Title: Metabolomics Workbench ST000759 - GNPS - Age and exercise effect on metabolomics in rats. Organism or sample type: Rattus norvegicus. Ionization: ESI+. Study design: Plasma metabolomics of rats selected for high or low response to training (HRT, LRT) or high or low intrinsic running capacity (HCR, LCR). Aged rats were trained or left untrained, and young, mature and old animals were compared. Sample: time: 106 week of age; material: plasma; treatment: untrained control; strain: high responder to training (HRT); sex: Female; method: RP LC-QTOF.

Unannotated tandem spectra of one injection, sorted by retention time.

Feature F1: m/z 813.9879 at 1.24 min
{"mz_values": [104.1072, 146.9796, 483.2466, 499.2214, 507.2434, 507.2659, 520.3266, 520.3515, 542.3220, 543.3135, 544.3315, 544.3558, 566.3172, 813.9854], "intensity_values": [2, 3, 25, 2, 13, 2, 3, 4, 100, 2, 3, 1, 58, 52]}

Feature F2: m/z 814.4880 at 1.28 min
{"mz_values": [104.1076, 146.9783, 184.0697, 483.2459, 484.2482, 507.2479, 508.2371, 508.2572, 520.3352, 521.3524, 526.3337, 540.5912, 542.3196, 543.3228, 544.3312, 544.3490, 545.3447, 558.2996, 566.3212, 567.3224, 582.2924, 590.3328, 717.5566, 754.2653, 814.4861], "intensity_values": [5, 1, 2, 23, 9, 15, 3, 5, 9, 1, 2, 2, 100, 46, 3, 1, 3, 3, 50, 22, 4, 4, 5, 2, 67]}

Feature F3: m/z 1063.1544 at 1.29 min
{"mz_values": [104.1076, 184.0744, 483.2434, 484.2528, 502.3272, 520.3405, 521.3489, 534.3572, 542.3212, 543.3276, 544.3366, 566.3276, 803.4875, 1039.6682, 1040.6740, 1063.1554], "intensity_values": [1, 1, 1, 1, 1, 6, 1, 1, 4, 3, 5, 1, 1, 5, 4, 100]}

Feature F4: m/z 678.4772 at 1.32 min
{"mz_values": [89.0606, 104.1093, 133.0860, 165.0914, 177.1105, 184.0735, 235.1298, 247.2038, 291.2302, 335.2585, 520.3322, 535.2996, 539.3032, 558.2874, 616.3056, 617.1770, 618.1823, 618.2501, 618.3087, 661.4497, 676.3275, 678.4739], "intensity_values": [1, 1, 1, 1, 1, 1, 1, 1, 3, 1, 1, 1, 1, 2, 1, 1, 6, 1, 12, 13, 1, 100]}

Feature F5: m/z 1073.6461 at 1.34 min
{"mz_values": [104.1081, 483.2450, 496.3427, 507.2490, 518.3239, 520.3389, 521.3437, 526.3356, 530.3234, 542.3205, 543.3213, 544.3384, 545.3358, 558.3022, 566.3179, 582.2954, 623.4366, 1015.6732, 1037.6350, 1042.5344, 1061.6497, 1062.6538, 1062.6774, 1063.6340, 1063.6779, 1070.2303, 1073.6427], "intensity_values": [1, 4, 1, 2, 1, 5, 1, 1, 1, 31, 1, 4, 1, 2, 14, 1, 1, 9, 1, 1, 48, 1, 1, 1, 3, 1, 100]}

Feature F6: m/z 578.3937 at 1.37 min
{"mz_values": [104.1079, 184.0731, 451.1638, 502.3272, 520.3385, 561.2755, 578.3914], "intensity_values": [2, 11, 1, 7, 100, 1, 14]}

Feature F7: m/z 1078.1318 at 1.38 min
{"mz_values": [104.1054, 483.2424, 499.2118, 499.2264, 518.3166, 518.3379, 520.3282, 534.3116, 542.2963, 542.3209, 543.3174, 543.3319, 544.3406, 558.2931, 559.2968, 566.3204, 567.3207, 582.3013, 592.3333, 623.4341, 798.9824, 975.3954, 1003.4980, 1058.6490, 1061.6545, 1062.6436, 1072.1520, 1078.1315], "intensity_values": [2, 1, 4, 2, 2, 1, 1, 2, 1, 11, 3, 2, 4, 34, 10, 4, 1, 2, 1, 1, 1, 2, 1, 2, 1, 1, 2, 100]}

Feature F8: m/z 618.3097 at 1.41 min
{"mz_values": [104.1064, 162.9492, 319.1939, 375.2279, 439.1886, 443.1863, 453.1876, 455.1870, 483.2389, 499.2073, 502.2576, 502.3602, 520.3286, 544.3271, 558.2850, 559.1537, 559.1719, 559.2530, 618.3057], "intensity_values": [3, 1, 7, 1, 1, 2, 1, 5, 1, 2, 5, 1, 2, 1, 14, 1, 1, 1, 100]}

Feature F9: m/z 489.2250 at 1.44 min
{"mz_values": [59.0627, 105.0721, 119.0463, 119.0844, 121.0656, 325.2144, 369.1712, 383.1411, 392.3477, 409.3750, 415.1999, 416.2114, 472.2792, 489.2241], "intensity_values": [16, 12, 2, 5, 1, 3, 2, 3, 24, 11, 3, 8, 3, 100]}

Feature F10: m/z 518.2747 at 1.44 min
{"mz_values": [86.0977, 104.1075, 146.9818, 257.2470, 313.2740, 335.2560, 415.2219, 459.2478, 516.6742], "intensity_values": [2, 6, 18, 1, 27, 1, 1, 100, 2]}

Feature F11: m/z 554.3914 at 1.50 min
{"mz_values": [104.1072, 184.0729, 478.3278, 496.3391, 554.3922], "intensity_values": [3, 17, 8, 100, 14]}

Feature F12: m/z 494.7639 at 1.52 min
{"mz_values": [88.1129, 104.1092, 124.9986, 165.0272, 184.0706, 431.1852, 435.1650, 476.3098], "intensity_values": [12, 4, 9, 16, 100, 17, 96, 27]}
